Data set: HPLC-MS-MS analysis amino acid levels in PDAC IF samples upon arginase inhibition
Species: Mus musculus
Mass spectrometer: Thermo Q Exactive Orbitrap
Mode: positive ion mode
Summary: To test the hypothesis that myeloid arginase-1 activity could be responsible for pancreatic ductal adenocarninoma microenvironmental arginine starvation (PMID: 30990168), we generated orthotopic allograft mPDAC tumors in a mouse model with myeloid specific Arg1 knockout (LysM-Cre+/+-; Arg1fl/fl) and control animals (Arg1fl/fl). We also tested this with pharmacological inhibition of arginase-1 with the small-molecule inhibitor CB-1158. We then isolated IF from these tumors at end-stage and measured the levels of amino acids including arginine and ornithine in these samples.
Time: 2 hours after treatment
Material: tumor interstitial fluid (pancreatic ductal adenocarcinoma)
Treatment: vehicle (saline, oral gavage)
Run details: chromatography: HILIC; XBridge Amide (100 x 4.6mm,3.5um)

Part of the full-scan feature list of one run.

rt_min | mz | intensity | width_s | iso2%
6.38 | 160.181 | 5.7e4 | 26 | -
6.38 | 222.042 | 5.3e4 | 17 | -
6.38 | 259.071 | 4.7e4 | 14 | -
6.38 | 120.542 | 4.7e4 | 6 | -
6.38 | 266.151 | 4.5e4 | 30 | -
6.38 | 146.170 | 3.6e4 | 25 | -
6.38 | 304.248 | 3.4e4 | 7 | -
6.38 | 251.919 | 3.1e4 | 13 | -
6.38 | 447.346 | 3.0e4 | 15 | -
6.38 | 465.261 | 3.0e4 | 20 | -
6.40 | 130.543 | 6.8e5 | 7 | -
6.40 | 159.007 | 5.4e5 | 14 | -
6.40 | 260.066 | 4.8e5 | 13 | -
6.40 | 109.532 | 3.8e5 | 7 | -
6.40 | 139.018 | 2.6e5 | 39 | -
6.40 | 119.034 | 2.0e5 | 9 | -
6.40 | 181.039 | 1.9e5 | 12 | -
6.40 | 132.050 | 1.8e5 | 9 | -
6.40 | 83.022 | 1.7e5 | 10 | -
6.40 | 255.977 | 1.6e5 | 9 | -
6.40 | 100.029 | 1.5e5 | 9 | -
6.40 | 100.526 | 1.5e5 | 9 | -
6.40 | 204.027 | 1.4e5 | 14 | -
6.40 | 110.029 | 1.3e5 | 7 | -
6.40 | 240.003 | 1.3e5 | 9 | -
6.40 | 239.050 | 1.3e5 | 13 | -
6.40 | 378.240 | 1.2e5 | 10 | -
6.40 | 238.019 | 1.1e5 | 13 | -
6.40 | 314.280 | 1.1e5 | 7 | -
6.40 | 140.045 | 1.0e5 | 7 | -
6.40 | 141.553 | 9.9e4 | 9 | -
6.40 | 255.028 | 9.4e4 | 10 | -
6.40 | 91.023 | 8.5e4 | 9 | -
6.40 | 121.541 | 7.9e4 | 7 | -
6.40 | 122.554 | 7.7e4 | 6 | -
6.40 | 98.995 | 7.5e4 | 14 | -
6.40 | 279.072 | 7.3e4 | 9 | -
6.40 | 331.988 | 7.1e4 | 12 | -
6.40 | 213.063 | 6.4e4 | 6 | -
6.40 | 140.013 | 6.3e4 | 10 | -
6.40 | 319.071 | 5.7e4 | 7 | -
6.40 | 177.018 | 5.6e4 | 14 | -
6.40 | 263.095 | 5.2e4 | 9 | -
6.40 | 247.035 | 4.8e4 | 6 | -
6.40 | 122.547 | 4.8e4 | 6 | -
6.40 | 179.008 | 4.4e4 | 6 | -
6.40 | 497.478 | 4.4e4 | 32 | -
6.40 | 223.033 | 4.3e4 | 10 | -
6.40 | 257.025 | 4.2e4 | 7 | -
6.40 | 89.069 | 3.9e4 | 17 | -
6.40 | 198.209 | 3.9e4 | 13 | -
6.40 | 156.113 | 3.8e4 | 22 | -
6.40 | 234.050 | 3.4e4 | 6 | -
6.43 | 60.064 | 1.6e5 | 41 | -
6.43 | 190.144 | 7.6e4 | 10 | -
6.43 | 62.037 | 6.9e4 | 9 | -
6.43 | 231.067 | 5.4e4 | 6 | -
6.43 | 150.959 | 5.2e4 | 13 | -
6.43 | 61.039 | 4.7e4 | 9 | -
6.43 | 60.058 | 4.6e4 | 16 | -
6.43 | 196.992 | 4.4e4 | 10 | -
6.43 | 78.066 | 3.8e4 | 10 | -
6.45 | 298.141 | 8.0e4 | 9 | -
6.45 | 284.979 | 5.8e4 | 12 | -
6.45 | 195.149 | 5.0e4 | 6 | -
6.45 | 282.167 | 5.0e4 | 6 | -
6.45 | 202.030 | 4.0e4 | 13 | -
6.45 | 293.968 | 3.9e4 | 7 | -
6.45 | 96.056 | 3.6e4 | 13 | -
6.45 | 105.066 | 3.2e4 | 32 | -
6.48 | 218.175 | 3.7e5 | 9 | -
6.48 | 132.987 | 3.4e5 | 15 | -
6.48 | 219.029 | 3.3e5 | 16 | -
6.48 | 260.055 | 3.2e5 | 14 | -
6.48 | 218.045 | 2.1e5 | 17 | -
6.48 | 184.181 | 1.2e5 | 35 | -
6.48 | 162.055 | 1.1e5 | 9 | -
6.48 | 232.940 | 8.7e4 | 17 | -
6.48 | 219.005 | 8.7e4 | 14 | -
6.48 | 214.155 | 7.8e4 | 9 | -
6.48 | 202.067 | 7.1e4 | 19 | -
6.48 | 169.058 | 6.2e4 | 13 | -
6.48 | 156.102 | 6.1e4 | 13 | -
6.48 | 185.058 | 5.8e4 | 45 | -
6.48 | 437.178 | 4.1e4 | 7 | -
6.48 | 225.134 | 3.9e4 | 19 | -
6.48 | 284.233 | 3.7e4 | 27 | -
6.48 | 471.175 | 3.4e4 | 7 | -
6.48 | 262.758 | 3.2e4 | 13 | -
6.48 | 202.038 | 3.1e4 | 13 | -
6.50 | 256.984 | 2.5e5 | 17 | -
6.50 | 241.011 | 1.8e5 | 12 | -
6.50 | 265.974 | 1.3e5 | 10 | -
6.50 | 225.083 | 1.2e5 | 17 | -
6.50 | 186.054 | 9.2e4 | 17 | -
6.50 | 320.181 | 7.8e4 | 14 | -
6.50 | 192.231 | 6.4e4 | 32 | -
6.50 | 452.359 | 6.2e4 | 7 | -
6.50 | 225.033 | 5.3e4 | 9 | -
6.50 | 89.107 | 5.0e4 | 36 | -
6.50 | 341.156 | 4.3e4 | 10 | -
6.50 | 393.151 | 3.8e4 | 6 | -
6.50 | 321.059 | 3.6e4 | 10 | -
6.50 | 234.937 | 3.0e4 | 13 | -
6.53 | 250.000 | 1.1e5 | 10 | -
6.53 | 304.211 | 6.2e4 | 9 | -
6.53 | 306.950 | 5.8e4 | 7 | -
6.53 | 170.154 | 5.3e4 | 6 | -
6.53 | 138.091 | 5.1e4 | 17 | -
6.53 | 258.170 | 4.7e4 | 19 | -
6.53 | 322.924 | 4.6e4 | 7 | -
6.53 | 188.825 | 3.6e4 | 30 | -
6.53 | 147.113 | 3.0e4 | 28 | -
6.55 | 160.133 | 2.7e5 | 9 | -
6.55 | 102.091 | 6.3e4 | 53 | -
6.57 | 126.128 | 7.8e4 | 9 | -
6.57 | 206.151 | 3.9e4 | 6 | -
6.60 | 206.115 | 2.8e5 | 10 | -
6.60 | 191.022 | 1.2e5 | 9 | -
6.60 | 342.169 | 8.5e4 | 7 | -
6.60 | 115.050 | 8.3e4 | 20 | -
6.60 | 182.026 | 6.9e4 | 25 | -
6.60 | 189.088 | 5.0e4 | 6 | -
6.60 | 228.097 | 5.0e4 | 6 | -
6.60 | 244.071 | 4.8e4 | 7 | -
6.60 | 88.112 | 4.3e4 | 13 | -
6.60 | 257.233 | 3.6e4 | 23 | -
6.60 | 252.007 | 3.2e4 | 6 | -
6.60 | 265.177 | 3.1e4 | 19 | -
6.62 | 199.001 | 7.2e5 | 55 | 36
6.62 | 297.991 | 2.9e5 | 22 | -
6.62 | 185.021 | 2.5e5 | 23 | -
6.62 | 158.165 | 2.2e5 | 23 | -
6.62 | 158.012 | 1.9e5 | 25 | -
6.62 | 166.051 | 1.7e5 | 20 | -
6.62 | 232.049 | 1.1e5 | 9 | -
6.62 | 147.162 | 9.2e4 | 26 | -
6.62 | 226.191 | 8.1e4 | 7 | -
6.62 | 175.045 | 7.5e4 | 7 | -
6.62 | 191.008 | 5.8e4 | 10 | -
6.62 | 206.982 | 5.8e4 | 7 | -
6.62 | 392.906 | 4.8e4 | 14 | -
6.62 | 123.941 | 4.7e4 | 27 | -
6.62 | 282.982 | 4.1e4 | 7 | -
6.62 | 235.975 | 3.5e4 | 14 | -
6.62 | 251.949 | 3.4e4 | 10 | -
6.62 | 337.144 | 3.2e4 | 49 | -
6.62 | 216.027 | 3.0e4 | 12 | -
6.62 | 201.072 | 2.9e4 | 19 | -
6.65 | 294.929 | 5.9e5 | 17 | 18
6.65 | 138.938 | 5.4e5 | 17 | -
6.65 | 183.061 | 3.9e5 | 22 | -
6.65 | 218.033 | 1.9e5 | 22 | -
6.65 | 260.044 | 1.8e5 | 23 | -
6.65 | 316.161 | 1.2e5 | 7 | -
6.65 | 338.966 | 1.1e5 | 16 | -
6.65 | 98.975 | 1.0e5 | 50 | -
6.65 | 259.060 | 7.5e4 | 20 | -
6.65 | 280.953 | 7.3e4 | 13 | -
6.65 | 280.154 | 6.2e4 | 7 | -
6.65 | 188.175 | 5.2e4 | 26 | -
6.65 | 359.228 | 4.0e4 | 14 | -
6.65 | 179.008 | 4.0e4 | 7 | -
6.65 | 270.884 | 3.6e4 | 19 | -
6.67 | 196.952 | 6.2e5 | 17 | -
6.67 | 268.104 | 4.4e5 | 13 | -
6.67 | 199.999 | 3.5e5 | 22 | -
6.67 | 339.017 | 2.0e5 | 20 | -
6.67 | 378.070 | 1.8e5 | 9 | -
6.67 | 223.273 | 1.6e5 | 27 | -
6.67 | 354.941 | 1.3e5 | 17 | -
6.67 | 338.976 | 6.9e4 | 11 | -
6.67 | 212.091 | 6.3e4 | 19 | -
6.67 | 144.927 | 6.1e4 | 10 | -
6.67 | 258.108 | 6.1e4 | 9 | -
6.67 | 264.053 | 5.6e4 | 6 | -
6.67 | 395.967 | 4.5e4 | 14 | -
6.67 | 198.989 | 4.0e4 | 19 | -
6.67 | 89.071 | 3.1e4 | 22 | -
6.67 | 229.141 | 3.0e4 | 19 | -
6.67 | 364.016 | 3.0e4 | 11 | -
6.69 | 215.223 | 7.7e5 | 27 | -
6.69 | 180.978 | 3.5e5 | 19 | -
6.69 | 232.202 | 3.3e5 | 9 | -
6.69 | 112.112 | 2.0e5 | 27 | -
6.69 | 210.267 | 1.5e5 | 10 | -
6.69 | 226.081 | 9.3e4 | 10 | -
6.69 | 204.220 | 9.3e4 | 10 | -
6.69 | 244.249 | 8.8e4 | 10 | -
6.69 | 221.162 | 5.1e4 | 9 | -
6.69 | 205.064 | 5.1e4 | 9 | -
6.69 | 222.019 | 5.1e4 | 6 | -
6.69 | 214.963 | 4.8e4 | 16 | -
6.69 | 255.989 | 4.3e4 | 17 | -
6.69 | 452.918 | 4.3e4 | 12 | -
6.69 | 198.950 | 4.2e4 | 14 | -
6.69 | 75.092 | 3.7e4 | 25 | -
6.69 | 213.159 | 3.5e4 | 6 | -
6.69 | 312.130 | 3.3e4 | 6 | -
6.72 | 202.969 | 8.0e5 | 13 | -
6.72 | 163.109 | 4.3e5 | 10 | -
6.72 | 234.917 | 3.2e5 | 16 | -
6.72 | 201.065 | 2.8e5 | 9 | -
6.72 | 120.103 | 2.7e5 | 9 | -
6.72 | 240.065 | 2.4e5 | 22 | -
6.72 | 360.958 | 2.4e5 | 13 | -
6.72 | 185.091 | 2.1e5 | 9 | -
6.72 | 376.931 | 2.0e5 | 13 | -
6.72 | 284.125 | 1.9e5 | 7 | -
6.72 | 184.064 | 1.7e5 | 10 | -
6.72 | 206.027 | 1.6e5 | 14 | -
6.72 | 268.152 | 1.6e5 | 7 | -
6.72 | 300.946 | 1.6e5 | 13 | -
6.72 | 94.930 | 1.3e5 | 16 | -
6.72 | 78.956 | 1.1e5 | 13 | -
6.72 | 316.920 | 1.1e5 | 11 | -
6.72 | 160.901 | 1.1e5 | 10 | -
6.72 | 181.022 | 1.0e5 | 19 | -
6.72 | 436.943 | 8.7e4 | 14 | -
6.72 | 175.999 | 8.5e4 | 7 | -
6.72 | 256.973 | 8.3e4 | 17 | -
6.72 | 379.993 | 8.1e4 | 16 | -
6.72 | 236.915 | 7.4e4 | 17 | -
6.72 | 204.967 | 6.5e4 | 10 | -
6.72 | 245.115 | 5.6e4 | 22 | -
6.72 | 358.011 | 5.4e4 | 20 | -
6.72 | 127.123 | 5.1e4 | 39 | -
6.72 | 150.977 | 4.8e4 | 13 | -
6.72 | 137.189 | 4.7e4 | 25 | -
6.72 | 123.084 | 4.7e4 | 59 | -
6.72 | 319.981 | 4.6e4 | 10 | -
6.72 | 176.875 | 4.4e4 | 13 | -
6.72 | 378.929 | 4.2e4 | 12 | -
6.72 | 458.935 | 3.8e4 | 10 | -
6.72 | 323.161 | 3.8e4 | 6 | -
6.72 | 241.972 | 3.8e4 | 14 | -
6.72 | 217.049 | 3.4e4 | 19 | -
6.72 | 134.071 | 3.1e4 | 26 | -
6.74 | 146.019 | 4.3e5 | 14 | -
6.74 | 186.995 | 4.3e5 | 13 | -
6.74 | 262.982 | 4.1e5 | 16 | -
6.74 | 206.077 | 3.1e5 | 20 | 17
6.74 | 225.072 | 3.0e5 | 19 | 14
6.74 | 196.983 | 2.8e5 | 7 | -
6.74 | 212.957 | 2.1e5 | 7 | -
6.74 | 184.045 | 1.9e5 | 20 | -
6.74 | 284.972 | 1.5e5 | 11 | -
6.74 | 173.117 | 1.3e5 | 6 | -
6.74 | 181.010 | 1.1e5 | 7 | -
6.74 | 177.074 | 1.1e5 | 6 | -
6.74 | 224.088 | 1.1e5 | 20 | -
6.74 | 344.983 | 1.0e5 | 13 | -
6.74 | 235.014 | 9.8e4 | 6 | -
6.74 | 311.040 | 9.8e4 | 6 | -
6.74 | 276.040 | 9.5e4 | 7 | -
6.74 | 247.004 | 9.4e4 | 14 | -
6.74 | 124.024 | 8.2e4 | 17 | -
6.74 | 323.040 | 8.0e4 | 19 | -
6.74 | 181.037 | 7.6e4 | 27 | -
6.74 | 180.032 | 6.9e4 | 10 | -
6.74 | 178.072 | 6.8e4 | 7 | -
6.74 | 420.969 | 6.7e4 | 13 | -
6.74 | 268.998 | 5.7e4 | 11 | -
6.74 | 180.044 | 5.6e4 | 46 | -
6.74 | 340.991 | 5.4e4 | 6 | -
6.74 | 240.015 | 5.4e4 | 19 | -
6.74 | 148.042 | 5.1e4 | 15 | -
6.74 | 204.016 | 5.1e4 | 20 | -
6.74 | 82.026 | 5.1e4 | 32 | -
6.74 | 227.970 | 5.0e4 | 6 | -
6.74 | 245.042 | 4.9e4 | 23 | -
6.74 | 304.007 | 4.6e4 | 10 | -
6.74 | 243.944 | 4.4e4 | 6 | -
6.74 | 225.998 | 4.2e4 | 16 | -
6.74 | 264.975 | 3.8e4 | 14 | -
6.74 | 323.002 | 3.6e4 | 13 | -
6.74 | 142.035 | 3.2e4 | 17 | -
6.74 | 181.039 | 3.1e4 | 6 | -
6.74 | 139.086 | 3.1e4 | 66 | -
6.77 | 80.948 | 5.4e5 | 9 | -
6.77 | 114.893 | 5.1e5 | 23 | -
6.77 | 154.072 | 2.5e5 | 10 | -
6.77 | 115.063 | 2.0e5 | 9 | -
6.77 | 300.166 | 1.9e5 | 6 | -
6.77 | 467.189 | 1.4e5 | 6 | -
6.77 | 116.891 | 9.1e4 | 16 | -
6.77 | 69.045 | 8.2e4 | 205 | -
6.77 | 172.851 | 8.1e4 | 9 | -
6.77 | 86.071 | 7.3e4 | 9 | -
6.77 | 186.828 | 6.7e4 | 6 | -
6.77 | 377.145 | 6.7e4 | 9 | -
6.77 | 254.911 | 6.6e4 | 17 | -
6.77 | 295.066 | 6.0e4 | 6 | -
6.77 | 282.013 | 5.5e4 | 20 | -
6.77 | 246.784 | 5.4e4 | 10 | -
6.77 | 230.810 | 5.1e4 | 6 | -
6.77 | 137.948 | 5.0e4 | 13 | -
6.77 | 490.285 | 4.1e4 | 7 | -
6.77 | 178.123 | 3.7e4 | 7 | -
6.77 | 154.880 | 3.6e4 | 6 | -
6.77 | 238.937 | 3.1e4 | 13 | -
6.79 | 345.249 | 7.1e5 | 6 | -
6.79 | 101.071 | 5.1e5 | 27 | -
6.79 | 121.040 | 4.7e5 | 13 | -
6.79 | 155.087 | 4.7e5 | 6 | -
6.79 | 126.066 | 3.9e5 | 7 | -
6.79 | 98.919 | 3.4e5 | 7 | -
6.79 | 129.102 | 2.1e5 | 45 | -
6.79 | 242.113 | 2.1e5 | 6 | -
6.79 | 213.934 | 1.9e5 | 19 | -
6.79 | 111.092 | 1.7e5 | 45 | -
6.79 | 446.259 | 1.6e5 | 6 | -
6.79 | 197.960 | 1.6e5 | 9 | -
6.79 | 82.945 | 1.4e5 | 9 | -
6.79 | 121.974 | 1.1e5 | 7 | -
6.79 | 238.987 | 1.1e5 | 7 | -
6.79 | 274.164 | 9.4e4 | 4 | -
6.79 | 189.890 | 8.4e4 | 6 | -
6.79 | 170.854 | 8.2e4 | 7 | -
6.79 | 215.931 | 7.4e4 | 16 | -
6.79 | 188.128 | 5.9e4 | 17 | -
6.79 | 160.116 | 5.9e4 | 57 | -
6.79 | 261.131 | 5.8e4 | 25 | -
6.79 | 254.961 | 5.2e4 | 22 | -
6.79 | 154.086 | 5.2e4 | 12 | -
6.79 | 162.112 | 4.9e4 | 6 | -
6.79 | 202.056 | 4.2e4 | 22 | -
6.79 | 141.102 | 4.1e4 | 65 | -
6.79 | 207.124 | 4.0e4 | 6 | -
6.81 | 166.072 | 4.7e5 | 7 | -
6.81 | 156.984 | 2.6e5 | 12 | -
6.81 | 210.133 | 1.6e5 | 9 | -
6.81 | 402.232 | 1.4e5 | 6 | -
6.81 | 230.916 | 1.2e5 | 6 | -
6.81 | 168.960 | 1.1e5 | 11 | -
6.81 | 214.942 | 1.1e5 | 6 | -
6.81 | 266.138 | 9.8e4 | 6 | -
6.81 | 146.117 | 9.7e4 | 16 | -
6.81 | 345.086 | 9.5e4 | 6 | -
6.81 | 216.940 | 9.3e4 | 6 | -
6.81 | 287.196 | 8.5e4 | 7 | -
6.81 | 232.913 | 7.5e4 | 6 | -
6.81 | 298.114 | 7.1e4 | 10 | -
6.81 | 158.981 | 6.9e4 | 12 | -
6.81 | 170.957 | 6.6e4 | 21 | -
6.81 | 216.021 | 5.2e4 | 9 | -
6.81 | 138.128 | 4.9e4 | 14 | -
6.81 | 196.006 | 4.2e4 | 33 | -
6.81 | 182.048 | 4.1e4 | 9 | -
6.81 | 215.983 | 3.0e4 | 6 | -
6.84 | 198.010 | 5.0e5 | 14 | -
6.84 | 209.987 | 2.3e5 | 14 | -
6.84 | 200.007 | 1.5e5 | 14 | -
6.84 | 211.984 | 1.5e5 | 14 | -
6.84 | 263.139 | 7.5e4 | 10 | -
6.84 | 194.009 | 5.3e4 | 21 | -
6.84 | 199.144 | 5.3e4 | 10 | -
6.84 | 394.289 | 2.9e4 | 11 | -
6.86 | 240.102 | 1.9e5 | 9 | -
6.86 | 218.082 | 4.5e4 | 8 | -
6.86 | 150.106 | 4.3e4 | 9 | -
6.89 | 140.070 | 2.9e4 | 18 | -
6.91 | 116.107 | 4.4e5 | 9 | -
6.91 | 244.154 | 8.9e4 | 11 | -
6.91 | 358.206 | 6.9e4 | 9 | -
6.91 | 150.107 | 4.3e4 | 11 | -
6.91 | 467.180 | 4.2e4 | 8 | -
6.91 | 150.117 | 3.7e4 | 11 | -
6.97 | 228.098 | 4.0e5 | 9 | -
6.97 | 411.117 | 5.8e4 | 8 | -
6.99 | 232.144 | 5.2e4 | 6 | -
7.02 | 338.050 | 2.7e5 | 13 | -
7.02 | 177.043 | 2.3e5 | 13 | -
7.02 | 179.040 | 2.3e5 | 13 | -
7.02 | 340.046 | 1.7e5 | 13 | -
7.02 | 336.052 | 1.3e5 | 13 | -
7.02 | 285.047 | 9.7e4 | 13 | -
7.02 | 173.081 | 8.1e4 | 10 | -
7.02 | 342.043 | 6.9e4 | 11 | -
7.02 | 283.049 | 6.4e4 | 13 | -
7.02 | 314.180 | 5.6e4 | 11 | -
7.02 | 287.044 | 5.3e4 | 13 | -
7.02 | 102.128 | 5.2e4 | 8 | -
7.02 | 88.064 | 3.4e4 | 11 | -
7.05 | 158.081 | 2.4e5 | 17 | -
7.05 | 173.092 | 9.7e4 | 15 | -
7.05 | 232.166 | 7.2e4 | 10 | -
7.05 | 204.123 | 5.8e4 | 17 | -
7.05 | 232.164 | 5.5e4 | 8 | -
7.05 | 153.066 | 4.3e4 | 34 | -
7.05 | 167.081 | 3.4e4 | 26 | -
7.07 | 130.050 | 6.3e5 | 15 | -
7.07 | 144.065 | 3.7e5 | 18 | -
7.07 | 147.076 | 2.2e5 | 16 | -
7.07 | 135.066 | 1.5e5 | 18 | -
7.07 | 120.069 | 1.4e5 | 28 | -
7.07 | 171.076 | 9.9e4 | 18 | -
7.07 | 364.196 | 7.3e4 | 11 | -
7.07 | 148.060 | 6.8e4 | 16 | -
7.07 | 159.051 | 4.2e4 | 9 | -
